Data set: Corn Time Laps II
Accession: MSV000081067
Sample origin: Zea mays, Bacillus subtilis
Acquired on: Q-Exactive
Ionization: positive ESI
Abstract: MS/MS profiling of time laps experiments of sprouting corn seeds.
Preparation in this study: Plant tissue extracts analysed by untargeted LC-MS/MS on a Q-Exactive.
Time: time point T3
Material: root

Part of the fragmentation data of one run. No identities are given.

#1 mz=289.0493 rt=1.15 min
         M/Z       I(rel)
    261.0545          100
    279.0649           32
    217.0649           18
    192.0334           14
    235.0757           11
     90.9767            9
    243.0441            7
    215.0492            7
    174.0226            6

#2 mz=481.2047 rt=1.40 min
         M/Z       I(rel)
    319.1510          100
    277.1289           69
    302.1225           39
    481.2034           25
    259.1200            6
    288.2678            5

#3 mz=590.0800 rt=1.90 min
         M/Z       I(rel)
    276.9999          100
    249.9795           38
    234.9901           36
    291.9889           27
    310.0008           23
    394.0213           20
    267.9895           17
    307.9837           13
    454.0427           11
    470.0373            9
    295.0092            9
    410.0167            9
    303.9885            9
    352.0124            8
    530.0574            8
    266.9827            7
    210.9684            7
    412.0318            7

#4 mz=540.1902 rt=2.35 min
         M/Z       I(rel)
    209.0809          100
    149.0597           39
    177.0547           38
    181.0859           29
    121.0646           16
    153.0914           13
    106.0414           10
     93.0333           10
    125.0599            9
    223.0425            9

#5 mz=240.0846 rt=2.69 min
         M/Z       I(rel)
    172.0969          100
     87.0441           67
    158.0813           23
    240.0847            9

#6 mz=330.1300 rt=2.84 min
         M/Z       I(rel)
    177.0547          100
    145.0284           34

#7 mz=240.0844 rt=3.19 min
         M/Z       I(rel)
    172.0968          100
     87.0441           73
    158.0812           33
    240.0838           21

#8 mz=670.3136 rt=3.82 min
         M/Z       I(rel)
    325.1068          100
    462.1910           53
    307.0959           43
    351.0865           39
    293.0803           24
    121.0646           13
    265.0857           11
    201.0546            9
    323.0916            6
    292.0731            6

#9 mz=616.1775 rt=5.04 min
         M/Z       I(rel)
    616.1766          100
    557.1638           42
    313.2722           13
    498.1524            7
    347.1494            3
    240.0607            3
    201.9402            3

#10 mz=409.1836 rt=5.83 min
         M/Z       I(rel)
    172.1154          100
    116.0529           70
    204.0876           19
     89.0418            4

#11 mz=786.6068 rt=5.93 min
         M/Z       I(rel)
    184.0732          100
    311.2938           15
     86.0965           12
    125.0000            6

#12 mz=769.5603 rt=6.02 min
         M/Z       I(rel)
    334.1648          100
    352.1759           96
    288.1587           39
    306.1703           35
    408.2382           30
    195.0031           27
    316.1561           26
    242.1542           24
    270.1472           21
    260.1632           14
    243.1376           13
    390.2271            6
    261.1489            5

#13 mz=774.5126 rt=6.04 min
         M/Z       I(rel)
    774.5109          100
     91.9272           12
    334.1613           11
    242.1535           10
    714.4912            9
    270.1501            9
    183.9350            9
    542.3410            8
    172.1215            7
    192.7676            7
    287.0264            6
     99.0700            6

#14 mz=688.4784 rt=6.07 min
         M/Z       I(rel)
    688.4762          100
    628.4546           18
    308.1500           13
    516.3281           13
    253.1072           12
    244.1326            9
    576.3563            7
    262.1429            3
    280.1532            3
    216.1372            3
    404.2063            2
    290.1366            2
    158.1301            2
    248.0490            2
    460.7975            2
    264.3264            2
    183.9294            2
    179.2316            2

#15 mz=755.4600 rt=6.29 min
         M/Z       I(rel)
    755.4583          100
    475.2181           33
    325.2114           21
    156.9639           16
    453.2386            7
    196.9953            7
    543.4278            5
    279.0772            5
    470.7412            5
    142.8462            4
    148.9165            4

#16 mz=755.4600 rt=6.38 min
         M/Z       I(rel)
    755.4600          100
    475.2163           31
    325.2110           25
    619.4303           19
    453.2385           17
    156.9643           16
    339.1904           15
     91.9279            6
    470.7137            5
    387.7229            4
    475.1452            4

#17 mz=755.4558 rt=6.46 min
         M/Z       I(rel)
    755.4598          100
    475.2167           21
    325.2115           21
    156.9636           20
    453.2380           12
    196.9946            6
    124.9369            3
    645.5131            3
    612.3801            3
     86.8716            3
    147.8806            3

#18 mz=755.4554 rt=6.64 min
         M/Z       I(rel)
    755.4595          100
    475.2171           23
    325.2108           21
    156.9638           20
    453.2375           13
    456.3778            4
    725.8939            4
    719.0856            4
    504.8657            4
    469.9181            3
    582.9991            3
    288.8811            3

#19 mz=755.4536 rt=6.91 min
         M/Z       I(rel)
    755.4611          100
    325.2108           28
    475.2217           24
    156.9636           17
    453.2357            6
    196.9949            4
    124.9374            4
    558.8392            4
    195.0349            3

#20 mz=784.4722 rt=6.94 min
         M/Z       I(rel)
    184.0733          100
    784.4826           79
    185.0770           19
    167.9795           18
    124.9376           17
    504.2495            9
    439.2221            9
    461.2012            8
     86.0963            8
    683.9012            6
    325.2116            5
    185.9901            5
    477.3043            5
    270.8740            5
    124.9999            5
    113.9176            5
    318.6695            4

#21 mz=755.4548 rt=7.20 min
         M/Z       I(rel)
    755.4579          100
    475.2188           25
    325.2114           23
    156.9637           18
    453.2369           13
    196.9948            6
    604.9328            3
    444.1153            3
    113.9205            3
    124.9372            3
    512.5535            3
    280.1467            2
     84.9157            2
    146.8423            2

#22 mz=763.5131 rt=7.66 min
         M/Z       I(rel)
    101.0709          100
    120.9661           34
    164.0083           26
    622.4889           20
    763.5106            9
    720.4648            9
    600.5074            6

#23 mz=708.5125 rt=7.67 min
         M/Z       I(rel)
    495.2657          100
    607.3912           63
    551.3281           55
    439.2032           51
    663.4540           48
    383.1406           27
    327.0780           11
